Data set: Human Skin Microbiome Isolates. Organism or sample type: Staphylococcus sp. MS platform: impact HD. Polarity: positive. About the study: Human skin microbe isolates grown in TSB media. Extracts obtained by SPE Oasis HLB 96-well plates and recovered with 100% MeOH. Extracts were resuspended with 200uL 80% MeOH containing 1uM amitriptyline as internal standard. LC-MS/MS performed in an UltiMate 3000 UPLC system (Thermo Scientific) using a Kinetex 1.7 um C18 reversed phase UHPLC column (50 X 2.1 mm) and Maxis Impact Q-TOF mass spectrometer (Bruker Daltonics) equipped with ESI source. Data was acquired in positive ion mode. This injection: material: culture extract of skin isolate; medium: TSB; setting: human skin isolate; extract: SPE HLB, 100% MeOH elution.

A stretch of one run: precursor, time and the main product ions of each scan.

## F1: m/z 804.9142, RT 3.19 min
strong (>30%): 263.124 804.912
medium (5-30%): 264.127 389.178 129.074 166.062 240.117 326.160 226.137 633.318 84.045 588.301 371.166 70.027 374.163 392.173 673.848 714.385 674.346 120.051
weak (<5%): 197.108 169.110

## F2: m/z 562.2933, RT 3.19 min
strong (>30%): 263.123
medium (5-30%): 120.050 264.127 226.136 70.026 536.285 326.159 166.062 217.114 169.109 129.074 206.098 373.215 245.112 197.107 209.073 537.286 136.047 181.074 389.211
weak (<5%): 229.136 489.232

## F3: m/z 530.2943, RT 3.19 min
strong (>30%): 229.136 155.056 127.057
medium (5-30%): 230.140 120.050 70.027 129.073 284.125 217.113 183.126 302.137 110.040
weak (<5%): 136.048 156.060 116.039 86.061 226.136 274.140 245.111 171.054 227.085 84.045

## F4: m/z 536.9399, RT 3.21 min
strong (>30%): 263.124 169.110
medium (5-30%): 129.073 70.026 226.136 215.119 229.136 211.124 264.126 84.045 136.048 120.051 389.178 197.107 217.114 240.117 245.112 326.159 183.126 166.062 181.074 371.165

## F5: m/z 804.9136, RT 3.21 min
strong (>30%): 263.123 804.913
medium (5-30%): 264.126 389.176 129.073 166.062 226.137 240.117 326.160 209.072 633.315 673.843 392.174 70.026 714.387 169.110 215.102 120.051 588.301
weak (<5%): 374.162 197.108 674.347

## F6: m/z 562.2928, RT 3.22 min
strong (>30%): 263.124
medium (5-30%): 226.136 169.110 264.127 120.051 70.026 199.123 326.160 136.048 166.061 197.107 84.045 217.114 245.112 154.097 129.073 209.072 459.223 536.285 328.176 181.075 261.108

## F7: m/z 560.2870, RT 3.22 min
strong (>30%): 263.123
medium (5-30%): 264.127 169.110 226.136 70.027 120.050 326.160 129.073 197.108 136.048 84.045 166.062 199.123 154.097 217.115 245.111 181.074 209.072 459.221 328.176 389.210 536.282

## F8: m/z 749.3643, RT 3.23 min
strong (>30%): 263.123
medium (5-30%): 277.071 264.125 226.136 171.053 136.049 120.050 244.113 196.039 129.074 70.027 86.061 155.055 746.448 166.062 341.169 199.087 183.127 189.065 747.446 714.385 217.111

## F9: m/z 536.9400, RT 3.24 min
strong (>30%): 263.123 169.110
medium (5-30%): 129.073 70.026 226.137 264.127 136.048 389.177 84.045 120.051 217.114 197.108 240.117 326.159 166.062 245.112 181.074 215.117 371.167 211.124 209.072 229.136

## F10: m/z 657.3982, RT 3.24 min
strong (>30%): 360.182 263.124
medium (5-30%): 361.186 199.123 264.127 171.125
weak (<5%): 197.107 169.110 459.255 195.091 70.027 362.188 126.026 298.199 200.126 296.184

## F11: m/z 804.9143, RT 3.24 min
strong (>30%): 263.123 804.912
medium (5-30%): 264.126 389.177 129.073 166.062 226.136 633.311 240.118 120.051 70.027 136.048 326.161 588.301 714.385 351.196 371.168 392.173 209.071 245.112 169.109 189.065

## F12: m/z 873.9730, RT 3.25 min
strong (>30%): 873.972 351.194 478.263 379.189
medium (5-30%): 450.265 266.098 479.267 380.190 352.197 591.348 183.127 289.148 136.048 263.124 644.384
weak (<5%): 451.266 521.771 70.026 189.065 417.252 865.459 635.341
